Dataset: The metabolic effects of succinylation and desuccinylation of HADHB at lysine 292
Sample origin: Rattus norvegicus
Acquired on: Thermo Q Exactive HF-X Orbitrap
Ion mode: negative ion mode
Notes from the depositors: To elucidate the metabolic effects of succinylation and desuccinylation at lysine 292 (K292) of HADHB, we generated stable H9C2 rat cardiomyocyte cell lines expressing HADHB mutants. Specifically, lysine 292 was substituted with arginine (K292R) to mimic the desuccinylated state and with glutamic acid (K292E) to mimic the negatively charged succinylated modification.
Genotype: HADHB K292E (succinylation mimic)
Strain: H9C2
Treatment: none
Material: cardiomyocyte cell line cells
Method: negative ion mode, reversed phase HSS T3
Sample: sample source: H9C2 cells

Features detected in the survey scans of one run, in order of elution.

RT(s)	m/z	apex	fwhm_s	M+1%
414	303.2174	1.9e6	4	-
414	602.0507	6.1e5	4	-
415	506.3239	1.8e6	4	-
415	791.5526	1.6e6	9	-
415	262.1802	1.3e6	3	-
415	347.2443	1.0e6	4	-
415	299.2583	8.6e5	5	-
415	95.0240	6.4e5	16	-
415	285.2428	3.0e6	7	-
415	379.3153	2.8e6	5	-
415	357.0132	2.1e6	12	-
415	380.3196	2.0e6	4	-
415	529.3141	1.6e6	9	-
415	343.1692	1.3e6	5	-
415	230.9855	7.5e5	17	-
415	269.2471	5.6e5	4	-
416	433.0644	5.4e6	3	25
416	307.1215	2.4e6	5	-
416	505.0483	8.5e5	4	-
416	239.1644	8.2e5	6	-
416	367.3567	7.7e5	11	-
417	409.0230	2.6e6	5	-
417	325.3112	1.6e6	7	-
417	98.0237	1.5e6	25	-
417	409.3096	8.5e5	8	-
417	345.2429	7.3e5	5	-
418	330.2643	5.5e6	4	-
418	83.0241	4.9e6	4	-
418	325.2386	2.4e6	7	-
418	257.2111	1.7e6	14	-
418	157.0500	1.3e6	7	-
418	348.8989	1.2e6	25	-
418	109.0395	1.2e6	7	-
418	111.0076	6.6e5	5	-
418	109.0868	6.2e5	4	-
418	173.0447	5.4e5	7	-
419	776.5637	5.3e6	4	48
419	309.2790	5.0e6	7	17
419	528.3093	4.9e6	10	-
419	726.5435	4.2e6	4	37
419	463.2819	4.1e6	4	-
419	524.3003	4.0e6	9	26
419	481.2556	4.0e6	5	21
419	333.2197	3.8e6	4	-
419	99.9247	3.5e6	10	-
419	284.2226	3.4e6	4	-
419	409.2721	2.8e6	7	-
419	736.5273	2.7e6	4	45
419	145.0500	2.6e6	7	-
419	112.9363	2.6e6	6	-
419	793.5012	1.9e6	16	-
419	343.2067	1.9e6	4	-
419	267.1959	1.8e6	7	-
419	275.1672	1.6e6	6	-
419	334.2039	1.5e6	6	-
419	817.5023	1.4e6	6	-
419	179.0341	1.4e6	9	-
419	223.1701	1.3e6	9	-
419	316.9352	1.2e6	18	-
419	475.2876	1.2e6	16	-
419	286.1841	1.0e6	10	-
419	79.9564	1.0e6	8	-
419	435.2878	1.0e6	9	-
419	109.0695	1.0e6	4	-
419	421.2712	9.5e5	10	-
419	389.1618	9.3e5	5	-
419	601.0450	9.1e5	7	-
419	227.1646	8.6e5	7	-
419	744.4866	8.4e5	6	-
419	377.1744	8.3e5	7	-
419	361.2016	8.0e5	8	-
419	109.0735	7.8e5	4	-
419	537.2660	7.7e5	4	-
419	79.9539	7.7e5	10	-
419	250.1806	7.4e5	6	-
419	173.0813	7.2e5	7	-
419	339.2543	6.9e5	7	-
419	104.9463	6.5e5	10	-
419	159.0659	6.5e5	19	-
419	137.0345	6.4e5	8	-
419	109.0831	6.3e5	6	-
419	160.9429	6.1e5	13	-
419	364.2235	5.3e5	7	-
419	190.9477	5.1e5	22	-
419	555.2726	5.8e6	5	30
419	766.5436	5.7e6	4	44
419	483.2739	5.7e6	17	29
419	742.5392	5.6e6	4	44
419	772.5250	5.6e6	5	-
419	118.9258	5.2e6	5	-
419	716.5252	5.0e6	4	32
419	771.5119	5.0e6	9	-
419	819.5151	4.8e6	8	63
419	300.1994	4.2e6	4	21
419	574.4972	3.8e6	5	33
419	152.0011	3.7e6	10	-
419	795.5112	3.6e6	10	60
419	719.4900	3.0e6	7	-
419	511.3020	2.9e6	6	-
419	821.5329	2.8e6	10	37
